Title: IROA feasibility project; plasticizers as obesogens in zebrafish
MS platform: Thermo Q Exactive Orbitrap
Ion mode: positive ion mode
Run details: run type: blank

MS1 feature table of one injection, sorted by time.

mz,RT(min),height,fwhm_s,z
705.582,16.90,2.4e4,23,-
122.547,16.91,1.2e5,20,-
810.600,16.91,5.3e4,29,1
207.123,16.91,3.4e4,30,-
144.055,16.91,2.3e4,22,-
110.522,16.91,2.2e4,16,-
926.272,16.91,2.0e4,21,-
760.223,16.91,1.9e4,26,-
835.603,16.91,4.9e4,21,-
811.672,16.91,4.2e4,5,-
788.611,16.91,3.9e4,37,-
794.605,16.91,2.8e4,10,-
206.894,16.92,4.2e4,27,-
144.085,16.92,2.9e4,23,-
103.955,16.92,2.1e4,25,-
786.593,16.92,1.8e4,8,-
71.060,16.92,7.4e4,75,-
353.218,16.92,5.5e4,23,1
82.945,16.92,4.6e4,71,-
167.012,16.92,4.3e4,26,-
115.086,16.92,4.1e4,30,-
141.072,16.92,3.3e4,19,-
89.507,16.92,2.2e4,17,-
703.214,16.92,2.0e4,5,-
109.022,16.92,1.8e4,9,-
150.127,16.93,3.1e4,28,-
101.045,16.93,3.1e4,5,-
101.099,16.93,2.6e4,16,-
836.603,16.93,1.9e4,15,-
130.098,16.93,6.4e4,26,-
230.140,16.94,8.3e4,29,-
198.861,16.94,3.9e4,20,-
702.214,16.94,2.5e4,6,-
166.116,16.94,2.6e4,30,-
206.140,16.95,5.7e4,24,-
208.890,16.95,2.7e4,23,-
176.139,16.95,1.6e4,19,-
144.113,16.95,2.7e4,25,-
182.985,16.95,2.4e4,21,-
167.100,16.96,8.7e4,121,-
80.948,16.96,1.3e5,43,-
72.081,16.96,6.2e4,21,-
81.521,16.96,5.4e4,9,-
167.118,16.96,2.1e4,28,-
699.594,16.97,6.9e4,21,-
811.672,16.97,3.6e4,4,-
213.111,16.97,2.6e4,66,-
199.180,16.97,2.2e4,66,-
139.087,16.97,2.1e4,22,-
96.044,16.97,1.7e4,14,-
116.107,16.97,1.7e4,24,-
225.135,16.97,4.6e4,29,-
223.884,16.97,2.2e4,23,-
99.092,16.97,1.8e4,20,-
87.055,16.98,7.3e4,52,-
137.107,16.98,3.7e4,19,-
156.600,16.98,2.2e4,12,-
519.139,16.98,1.7e4,29,-
94.065,16.98,1.0e5,22,1
122.096,16.98,4.4e4,20,-
172.152,16.98,3.5e4,71,-
998.291,16.98,3.1e4,10,1
145.985,16.98,2.5e4,23,-
216.922,16.99,1.2e5,27,-
108.081,16.99,9.7e4,20,-
330.204,16.99,9.0e4,42,-
177.113,16.99,6.6e4,49,-
139.097,16.99,4.8e4,16,-
811.661,16.99,4.0e4,2,-
218.919,16.99,4.0e4,25,-
158.071,16.99,2.4e4,22,-
772.580,16.99,2.0e4,17,-
159.091,16.99,1.8e4,14,-
170.071,16.99,1.7e4,9,-
103.061,16.99,1.6e4,22,-
160.087,16.99,3.7e4,19,-
162.102,16.99,3.2e4,18,-
94.045,16.99,2.3e4,21,-
111.522,16.99,1.7e4,8,-
158.964,17.00,4.9e4,26,-
196.864,17.00,4.0e4,18,-
700.598,17.00,2.8e4,19,-
249.184,17.00,2.7e4,2,-
610.184,17.00,1.8e4,3,1
199.097,17.00,1.7e4,11,-
850.252,17.00,2.7e4,13,-
397.238,17.00,2.2e4,4,-
284.909,17.00,1.6e4,21,-
101.043,17.01,4.0e4,17,-
185.082,17.01,2.4e4,17,-
186.077,17.01,2.2e4,12,-
228.123,17.01,2.1e4,4,-
114.068,17.01,1.3e5,2,-
150.102,17.01,1.0e5,3,-
127.086,17.01,8.4e4,2,-
188.092,17.01,8.1e4,2,-
164.082,17.01,5.5e4,3,-
76.039,17.01,4.7e4,2,-
216.124,17.01,4.1e4,1,-
139.061,17.01,3.7e4,1,-
145.051,17.01,3.5e4,3,-
171.066,17.01,3.5e4,4,-
137.071,17.01,3.2e4,1,-
118.050,17.01,2.4e4,2,-
97.052,17.02,1.4e5,2,-
146.071,17.02,1.1e5,4,-
86.060,17.02,4.0e4,2,-
91.042,17.02,3.0e4,2,-
106.040,17.02,1.2e5,6,-
150.090,17.02,7.9e4,2,-
169.084,17.02,7.0e4,2,-
164.106,17.02,4.6e4,2,-
205.108,17.02,3.1e4,2,-
177.077,17.03,1.4e5,4,-
112.087,17.03,7.6e4,4,-
75.055,17.03,3.1e4,2,-
100.052,17.03,1.2e5,4,-
119.060,17.03,1.2e5,25,-
116.037,17.03,4.4e4,2,-
80.045,17.03,4.1e4,3,-
119.081,17.03,3.9e4,2,-
81.024,17.03,9.1e4,2,-
108.037,17.03,8.6e4,2,-
164.094,17.03,2.8e4,9,-
194.116,17.04,9.1e4,5,-
94.040,17.04,7.7e4,5,-
174.152,17.04,5.3e4,2,-
72.068,17.04,5.3e4,3,-
129.066,17.04,4.3e4,49,-
190.084,17.04,4.1e4,3,-
212.092,17.04,3.6e4,2,-
149.131,17.04,3.5e4,1,-
141.090,17.04,1.7e4,2,-
137.094,17.04,7.4e4,7,-
233.126,17.04,3.9e4,3,-
127.050,17.04,3.2e4,6,-
179.158,17.04,2.9e4,1,-
214.108,17.04,7.5e4,2,-
131.060,17.04,3.4e4,3,-
160.062,17.04,3.4e4,4,-
198.107,17.05,7.5e4,5,-
154.061,17.05,4.8e4,2,-
230.135,17.05,8.9e4,5,-
190.117,17.05,4.4e4,5,-
183.063,17.05,6.4e4,4,-
187.098,17.05,6.3e4,4,-
101.043,17.05,3.3e4,1,-
186.090,17.06,1.9e4,3,-
180.089,17.06,1.3e5,7,-
137.058,17.06,8.4e4,4,-
117.032,17.06,4.1e4,5,-
83.036,17.06,2.2e4,6,-
207.119,17.06,6.3e4,3,-
135.118,17.06,2.5e4,3,-
141.066,17.07,6.2e4,6,-
127.063,17.07,5.0e4,4,-
123.113,17.07,4.2e4,1,-
154.087,17.07,2.6e4,5,-
158.058,17.07,1.7e4,2,-
225.098,17.07,9.1e4,7,-
244.138,17.07,7.6e4,6,-
181.098,17.07,5.1e4,2,-
85.053,17.07,8.1e4,5,-
98.051,17.07,2.3e4,2,-
248.113,17.08,8.6e4,5,-
99.081,17.08,2.2e4,1,-
90.055,17.08,4.8e4,2,-
178.108,17.08,5.3e4,1,-
151.082,17.08,2.4e4,1,-
120.067,17.09,1.0e5,5,-
169.098,17.09,2.2e4,4,-
101.043,17.09,4.0e4,1,-
214.089,17.09,2.1e4,5,-
140.088,17.09,2.1e4,2,-
207.087,17.10,1.2e5,7,-
149.031,17.10,1.2e5,2,-
161.025,17.10,6.7e4,1,-
176.041,17.10,4.4e4,2,-
125.034,17.10,7.3e4,6,-
191.112,17.11,6.8e4,3,-
80.032,17.11,6.7e4,3,-
113.060,17.11,4.2e4,5,-
151.088,17.11,8.8e4,11,-
81.026,17.12,1.3e5,2,-
166.108,17.12,1.2e5,7,-
107.032,17.12,5.7e4,4,-
126.043,17.12,4.5e4,1,-
151.082,17.12,3.5e4,6,-
98.051,17.13,2.2e4,1,-
81.065,17.15,8.8e4,3,-
108.099,17.15,8.6e4,3,-
134.915,17.15,2.3e4,2,-
96.055,17.17,1.3e5,1,-
120.089,17.17,4.9e4,5,-
109.065,17.17,6.3e4,2,-
93.032,17.17,4.1e4,1,-
107.091,17.17,3.5e4,2,-
80.033,17.19,1.1e5,8,-
95.050,17.19,1.2e5,13,-
120.021,17.19,4.7e4,4,-
146.058,17.19,3.4e4,2,-
172.152,17.19,2.3e4,2,-
125.085,17.21,3.4e4,4,-
137.086,17.22,9.2e4,13,-
148.038,17.24,2.0e4,2,-
135.123,17.24,1.1e5,3,-
81.065,17.24,2.0e4,2,-
85.061,17.25,3.5e4,2,-
111.075,17.25,3.1e4,9,-
85.018,17.26,3.6e4,3,-
177.089,17.27,2.2e4,8,-
123.114,17.28,6.0e4,4,-
120.021,17.29,4.5e4,5,-
123.117,17.29,2.8e4,2,-
81.026,17.29,2.1e4,5,-
96.056,17.29,2.0e4,1,-
149.033,17.30,5.8e4,1,-
147.066,17.31,1.9e4,3,-
152.105,17.31,2.4e4,7,-
85.035,17.32,6.1e4,2,-
94.048,17.32,5.7e4,2,-
118.052,17.33,5.0e4,9,-
96.056,17.33,1.9e4,2,-
85.060,17.33,6.1e4,3,-
127.050,17.34,1.7e4,3,-
135.122,17.36,1.0e5,3,-
85.060,17.36,5.4e4,2,-
120.091,17.36,3.1e4,3,-
161.137,17.36,2.8e4,3,-
94.078,17.38,3.1e4,3,-
85.018,17.38,5.8e4,6,-
94.029,17.38,3.4e4,4,-
81.041,17.39,6.4e4,3,-
135.120,17.42,8.2e4,5,-
161.134,17.42,1.8e4,4,-
149.032,17.43,1.9e4,2,-
135.123,17.44,4.4e4,2,-
85.062,17.44,3.6e4,2,-
70.029,17.45,9.2e4,11,-
135.038,17.45,7.1e4,3,-
81.041,17.46,6.6e4,2,-
70.029,17.49,8.7e4,2,-
